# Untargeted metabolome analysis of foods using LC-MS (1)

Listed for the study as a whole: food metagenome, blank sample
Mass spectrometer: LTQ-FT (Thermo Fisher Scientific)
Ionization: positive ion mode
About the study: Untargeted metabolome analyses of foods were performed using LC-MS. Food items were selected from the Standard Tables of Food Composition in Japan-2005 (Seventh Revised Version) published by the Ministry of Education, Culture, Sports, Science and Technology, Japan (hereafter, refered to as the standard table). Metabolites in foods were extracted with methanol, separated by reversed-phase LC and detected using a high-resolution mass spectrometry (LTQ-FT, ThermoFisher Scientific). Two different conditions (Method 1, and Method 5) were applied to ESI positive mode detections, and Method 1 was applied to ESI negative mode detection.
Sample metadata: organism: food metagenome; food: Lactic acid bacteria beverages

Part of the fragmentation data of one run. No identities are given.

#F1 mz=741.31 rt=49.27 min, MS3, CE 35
533.3441[9],
555.2975[9],
560.5182[5],
577.3476[5],
642.2041[36],
670.4187[6],
695.3291[17],
696.3145[45],
697.5297[14],
705.6132[5],
712.4919[24],
713.3696[100],
722.3716[11],
723.4627[49]

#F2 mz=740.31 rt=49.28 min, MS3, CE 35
478.2010[6],
532.1002[14],
554.3871[11],
559.4221[6],
577.3338[16],
613.2798[5],
641.3929[44],
667.3102[5],
695.2131[55],
696.5632[16],
712.3214[100],
721.9243[9],
722.5363[57]

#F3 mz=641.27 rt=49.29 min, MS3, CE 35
421.1997[5],
455.1512[8],
478.2026[21],
596.1559[29],
597.4768[11],
613.3347[100],
623.4274[9]

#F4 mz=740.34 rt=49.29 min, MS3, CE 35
478.1392[8],
532.1645[13],
554.2523[7],
577.2542[10],
611.6905[4],
641.3073[45],
667.3235[4],
669.1553[4],
695.2121[58],
696.5766[12],
712.3425[100],
722.3815[57]

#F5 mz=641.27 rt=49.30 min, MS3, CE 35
450.1505[7],
455.0748[8],
478.1049[27],
596.2254[32],
597.4594[12],
613.2870[100],
623.4669[12]

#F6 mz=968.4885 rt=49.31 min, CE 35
712.4221[5],
740.3130[100]

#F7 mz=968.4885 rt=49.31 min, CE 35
740.2923[100],
741.4065[8]

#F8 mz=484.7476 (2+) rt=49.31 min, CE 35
229.1428[24],
315.0674[4],
328.2065[26],
420.7134[7],
450.2085[8],
641.2601[48],
654.2100[5],
740.3284[100],
840.4104[5]

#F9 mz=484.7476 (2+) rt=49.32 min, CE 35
229.1586[35],
315.2110[4],
328.2047[28],
420.7448[7],
450.2319[7],
641.2941[57],
642.2570[11],
654.2906[5],
740.3523[100],
741.4351[29],
840.2355[6]

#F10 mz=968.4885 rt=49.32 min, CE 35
713.3627[5],
740.3168[26],
741.3444[100],
742.3951[36]

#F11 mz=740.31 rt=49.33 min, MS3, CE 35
478.4056[5],
532.3309[9],
554.3350[9],
559.4126[5],
567.3477[5],
577.3024[15],
641.2897[33],
669.4234[6],
695.3096[49],
696.5324[10],
712.3143[100],
722.4077[51]

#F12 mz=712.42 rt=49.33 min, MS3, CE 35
391.1586[7],
509.3579[12],
532.1017[12],
554.2706[15],
567.3235[15],
577.4181[9],
624.3975[7],
641.2253[25],
667.3115[9],
695.2621[100]

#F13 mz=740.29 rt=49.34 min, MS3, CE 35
478.2509[6],
531.5850[5],
532.3929[11],
554.1982[11],
567.2343[5],
577.3378[12],
641.3182[37],
669.3239[4],
695.2542[49],
696.4401[14],
712.3464[100],
722.4006[44]

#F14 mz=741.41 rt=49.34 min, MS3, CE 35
455.0494[12],
554.1633[20],
555.1481[18],
568.4506[11],
578.6948[10],
624.3516[12],
641.2319[10],
642.2459[40],
695.3113[41],
696.4484[63],
697.5864[24],
712.9698[64],
713.6415[100],
723.3885[78]

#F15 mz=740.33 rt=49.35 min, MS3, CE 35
455.2160[5],
513.1548[5],
532.3533[13],
554.1987[14],
577.3516[20],
641.3012[45],
669.3240[7],
695.2476[45],
696.5305[16],
712.3231[100],
722.3784[49]

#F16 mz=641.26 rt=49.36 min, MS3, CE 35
450.2311[5],
455.0464[11],
478.0796[20],
513.3311[6],
524.4293[4],
568.0673[6],
596.3400[40],
597.3895[12],
613.3775[100],
623.3976[6]

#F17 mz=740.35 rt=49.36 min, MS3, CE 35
478.3979[6],
532.2769[15],
554.4117[12],
577.2586[15],
612.5333[6],
641.3244[36],
669.2034[5],
694.7344[6],
695.4188[50],
696.5510[12],
712.4470[100],
722.4568[53]

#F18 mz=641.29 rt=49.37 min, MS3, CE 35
455.2946[7],
478.3179[21],
596.2097[38],
597.4682[15],
606.4341[6],
613.3582[100],
623.3685[12]

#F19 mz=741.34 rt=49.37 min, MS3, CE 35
479.1356[8],
510.3206[9],
533.1101[15],
555.2364[9],
560.4734[9],
567.8144[8],
578.2465[18],
639.4041[9],
642.2438[27],
696.2542[63],
697.5417[14],
712.6942[10],
713.4219[100],
723.4601[26]

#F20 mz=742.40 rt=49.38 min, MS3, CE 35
479.2930[11],
511.5152[5],
534.2032[8],
555.2068[5],
579.2702[5],
585.5839[5],
642.5015[7],
643.3771[31],
696.2745[19],
697.2975[69],
698.4705[19],
713.7412[15],
714.4556[100],
724.4090[39]

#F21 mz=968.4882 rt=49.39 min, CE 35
712.2790[5],
740.3057[100],
741.4257[25]

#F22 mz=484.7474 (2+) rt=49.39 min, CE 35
229.1472[21],
328.2208[23],
420.6965[5],
450.1604[6],
641.2715[49],
740.3886[100],
837.4247[5]

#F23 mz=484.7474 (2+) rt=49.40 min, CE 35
229.2147[31],
328.2355[29],
420.7443[4],
450.2137[9],
641.2648[58],
642.3108[14],
654.3058[5],
740.3306[100],
741.4406[30],
840.3250[4]

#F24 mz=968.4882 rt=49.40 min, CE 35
713.3449[4],
714.2557[6],
740.3846[34],
741.3281[100],
742.2904[97]

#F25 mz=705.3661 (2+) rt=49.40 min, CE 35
491.3193[17],
573.3571[7],
587.5438[6],
604.4432[17],
608.8668[9],
622.9198[100],
675.4009[59],
676.4446[7],
735.4839[50],
806.4185[19],
919.5663[37],
920.5162[6],
1145.7600[17],
1244.5902[10]

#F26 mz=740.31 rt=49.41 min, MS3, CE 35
478.2407[6],
532.2230[10],
554.2293[11],
577.3185[10],
641.2493[33],
669.3338[4],
695.2927[43],
696.4764[12],
712.3583[100],
722.4324[42]

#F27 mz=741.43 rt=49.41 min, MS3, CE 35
479.3913[7],
532.8986[10],
555.3499[9],
577.4048[5],
578.4302[6],
614.3027[4],
641.4566[5],
642.3389[26],
670.5051[5],
696.3378[47],
697.5065[10],
712.7608[5],
713.4366[100],
723.4667[40]

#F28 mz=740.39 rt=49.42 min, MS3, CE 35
478.3463[7],
526.2953[5],
532.1113[14],
552.1306[5],
554.3507[6],
577.3847[17],
612.3944[6],
641.3773[53],
667.3265[4],
695.3067[68],
696.3813[19],
712.3498[100],
722.3738[63]

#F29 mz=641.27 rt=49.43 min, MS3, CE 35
450.1354[5],
455.1521[7],
478.2302[30],
568.2299[7],
596.2802[31],
597.4008[10],
613.3827[100],
623.3605[7]

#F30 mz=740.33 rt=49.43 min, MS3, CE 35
531.6484[6],
532.4240[13],
554.2400[8],
567.4652[4],
577.3404[12],
641.3488[33],
669.3026[5],
695.2450[52],
696.3816[17],
712.3196[100],
722.3641[46]

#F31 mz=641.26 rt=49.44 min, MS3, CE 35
433.3475[7],
454.9885[6],
478.3414[25],
596.3828[27],
597.3564[10],
613.3887[100],
623.4148[16]

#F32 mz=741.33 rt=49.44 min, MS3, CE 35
479.3235[13],
510.4341[8],
532.6754[6],
555.3398[20],
578.5081[15],
612.5324[6],
641.7082[14],
642.3307[30],
670.3999[8],
696.2145[39],
697.4084[13],
713.4016[100],
722.7202[7],
723.3774[44]

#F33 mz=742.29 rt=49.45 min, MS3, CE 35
533.5558[8],
560.2742[10],
569.3312[10],
612.9808[7],
642.2278[21],
643.2440[54],
696.6545[30],
697.4868[54],
698.4568[17],
712.4037[16],
713.4499[41],
714.3992[100],
723.4707[17],
724.4717[60]

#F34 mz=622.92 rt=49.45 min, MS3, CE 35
245.2920[6],
318.2505[5],
437.2916[7],
464.7899[15],
524.4878[6],
549.5025[80],
559.7173[6],
573.3159[46],
574.4509[25],
578.6271[6],
587.4971[60],
604.5610[6],
608.9168[100],
609.7515[14]

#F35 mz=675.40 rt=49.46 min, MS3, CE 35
295.4554[21],
358.4429[13],
475.2300[10],
487.3921[7],
488.2219[12],
491.1063[16],
505.2356[11],
517.5139[9],
528.3225[6],
576.7160[20],
587.4186[21],
604.5983[29],
647.5638[100],
658.5772[36]

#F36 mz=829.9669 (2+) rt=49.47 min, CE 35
684.5252[25],
706.5369[16],
715.9655[7],
719.2160[9],
727.9336[57],
728.5983[7],
743.4896[65],
812.2659[8],
916.5523[100],
917.5833[8],
953.6005[10],
1126.6301[18],
1239.7773[32],
1367.8113[20]

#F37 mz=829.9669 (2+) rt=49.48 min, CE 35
620.5892[12],
684.5823[27],
706.3793[22],
719.2955[14],
728.1400[58],
743.4185[68],
744.5603[26],
916.5300[100],
917.5715[31],
953.4824[14],
1126.5869[17],
1239.7397[25],
1240.8058[18],
1367.8259[21]

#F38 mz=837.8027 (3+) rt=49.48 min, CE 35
930.0727[11],
1905.7001[13],
1915.3805[11],
1942.0305[26],
1958.6013[54],
1964.3557[8],
1970.0217[17],
1986.6559[59],
1990.9545[17],
1991.6785[13],
1993.6019[13],
1995.0197[100],
1997.5774[16],
1999.3949[10]

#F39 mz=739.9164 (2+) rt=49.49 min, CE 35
658.8781[5],
697.9461[40],
703.9420[5],
712.9247[100],
721.9086[28]

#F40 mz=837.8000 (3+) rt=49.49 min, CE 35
653.2524[8],
827.5191[6],
930.1002[23],
1032.6418[6],
1134.0181[7],
1614.8528[6],
1934.9515[7],
1950.2511[19],
1973.5966[10],
1977.4962[9],
1983.6927[6],
1984.5643[100],
1990.4110[8],
1997.1605[6]

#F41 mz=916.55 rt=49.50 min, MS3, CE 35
478.4247[7],
589.2975[8],
593.2881[12],
607.5995[16],
666.3551[6],
688.2689[7],
689.5998[11],
706.4070[100],
803.5410[39],
817.7615[7],
871.4311[6],
888.5580[45],
898.6389[25],
899.5636[56]

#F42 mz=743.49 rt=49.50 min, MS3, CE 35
324.3225[19],
341.2739[13],
379.7651[14],
402.2703[26],
409.0444[12],
411.2244[12],
451.8409[21],
452.4963[100],
521.3257[23],
522.2990[20],
533.4244[28],
539.4372[54],
725.5453[90],
726.6409[24]

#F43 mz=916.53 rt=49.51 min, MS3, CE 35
330.1732[4],
548.1214[5],
579.1182[6],
593.4784[24],
607.4621[13],
666.3266[12],
688.1199[5],
706.4096[100],
785.6707[4],
803.4438[24],
871.4539[4],
888.5166[48],
898.8642[33],
899.6893[35]

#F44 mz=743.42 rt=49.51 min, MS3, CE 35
292.4324[15],
324.1711[18],
341.5293[12],
402.2252[33],
409.1384[22],
420.3597[14],
424.2451[13],
452.3671[100],
521.5106[40],
533.2866[20],
539.4396[61],
579.5944[12],
707.3693[19],
725.3815[53]

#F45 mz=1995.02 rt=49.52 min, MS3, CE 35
1819.1780[25],
1879.5188[64],
1895.7241[37],
1932.7539[11],
1941.0012[13],
1953.4187[12],
1959.6958[20],
1964.9497[32],
1969.3274[15],
1970.3936[16],
1976.6760[54],
1984.0596[100],
1987.2048[18],
1991.8140[17]

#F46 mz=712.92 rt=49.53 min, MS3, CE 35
292.3474[11],
382.2269[8],
385.3527[14],
503.4189[16],
533.3774[13],
567.5103[12],
569.6204[14],
574.5893[12],
584.0023[9],
601.8006[65],
610.8417[77],
664.3951[12],
682.5049[100],
704.1171[88]

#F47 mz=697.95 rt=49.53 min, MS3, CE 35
292.3519[46],
402.4176[4],
420.3157[10],
431.9220[13],
442.2782[22],
452.3058[10],
488.0230[6],
533.3414[8],
539.5349[11],
552.4219[29],
578.2082[14],
595.9429[13],
597.3433[5],
652.2960[100]

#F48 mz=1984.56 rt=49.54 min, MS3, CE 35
1914.3674[13],
1919.7810[18],
1921.7620[36],
1923.4907[33],
1936.2317[25],
1938.9958[100],
1945.8000[44],
1953.7373[14],
1957.0029[13],
1966.1013[19],
1969.4893[39],
1973.0083[16],
1975.4124[77],
1979.3201[43]

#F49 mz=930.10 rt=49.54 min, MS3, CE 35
576.7220[6],
827.4346[100],
862.1771[16]

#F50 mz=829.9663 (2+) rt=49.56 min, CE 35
684.6529[35],
706.4584[27],
719.2988[25],
728.2100[62],
743.4259[81],
744.5063[23],
812.3107[15],
916.5532[100],
917.5850[34],
953.6296[13],
1126.7432[21],
1239.7499[27],
1240.8058[21],
1367.7579[25]

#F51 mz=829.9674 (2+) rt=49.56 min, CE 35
620.5351[7],
684.5128[27],
706.4758[19],
715.9730[11],
719.2588[13],
728.0497[56],
743.4115[69],
812.2932[11],
916.5088[100],
917.6035[8],
953.5709[11],
1126.7477[19],
1239.7671[34],
1367.7582[23]

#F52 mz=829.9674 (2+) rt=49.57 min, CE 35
684.6658[36],
706.4813[23],
728.0014[44],
728.8023[38],
743.4240[82],
744.4183[36],
916.5043[100],
917.5184[46],
918.6309[15],
953.5141[15],
1126.6935[19],
1239.7296[33],
1240.7843[18],
1367.8594[21]

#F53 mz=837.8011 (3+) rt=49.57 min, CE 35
827.4709[16],
843.1152[28],
929.9758[34],
1909.2079[100],
1932.6759[28],
1941.9514[18],
1957.3168[28],
1964.4279[69],
1972.8568[44],
1974.2469[41],
1979.0217[23],
1981.4100[29],
1987.5929[22],
1991.3982[15]

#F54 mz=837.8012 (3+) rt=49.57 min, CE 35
653.3841[28],
827.5654[25],
930.1865[62],
1134.4968[31],
1926.3948[22],
1931.6302[22],
1954.5140[23],
1962.2413[28],
1968.0265[33],
1974.6678[65],
1980.5392[69],
1985.6068[100],
1987.4972[29],
1988.9376[34]

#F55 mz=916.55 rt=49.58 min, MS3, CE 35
478.5239[12],
593.4125[14],
607.4036[13],
649.4005[11],
666.2792[13],
688.5126[17],
689.4763[18],
706.4653[100],
785.6092[12],
803.5021[37],
881.7094[15],
888.6539[58],
898.5702[42],
899.5617[58]

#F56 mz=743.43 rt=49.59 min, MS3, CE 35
292.3964[12],
390.7726[12],
402.2225[26],
403.0739[13],
409.0646[27],
420.2496[20],
434.1536[16],
452.3996[63],
503.5331[21],
521.4661[33],
539.3624[100],
708.3589[26],
725.4246[79],
726.3711[12]

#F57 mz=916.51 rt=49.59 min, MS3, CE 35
565.3099[5],
593.4036[6],
607.3751[19],
666.5833[17],
678.5237[7],
688.4135[4],
689.6218[8],
706.4120[100],
774.4698[10],
803.5457[32],
871.1733[5],
888.6273[62],
898.7248[18],
899.6261[63]

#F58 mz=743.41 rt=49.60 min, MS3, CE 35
292.2170[25],
367.3874[15],
393.3699[19],
402.1932[36],
403.3805[17],
408.9283[20],
420.2701[25],
428.1896[15],
452.1513[100],
504.1954[30],
521.4388[70],
533.2708[30],
539.3365[74],
725.4877[92]

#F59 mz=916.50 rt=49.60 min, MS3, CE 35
589.7573[5],
593.5229[11],
607.4427[11],
666.5311[15],
678.4454[6],
688.5895[7],
706.4440[100],
774.5386[4],
803.5664[30],
817.4132[8],
880.3525[5],
888.5864[47],
898.7186[24],
899.6996[47]

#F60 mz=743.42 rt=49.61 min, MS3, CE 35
210.9687[14],
263.0446[15],
322.4892[10],
324.3347[23],
402.4284[18],
420.2360[28],
452.3364[50],
498.0579[11],
515.2852[12],
521.3841[58],
522.2064[10],
539.4128[100],
707.4207[28],
725.5056[74]
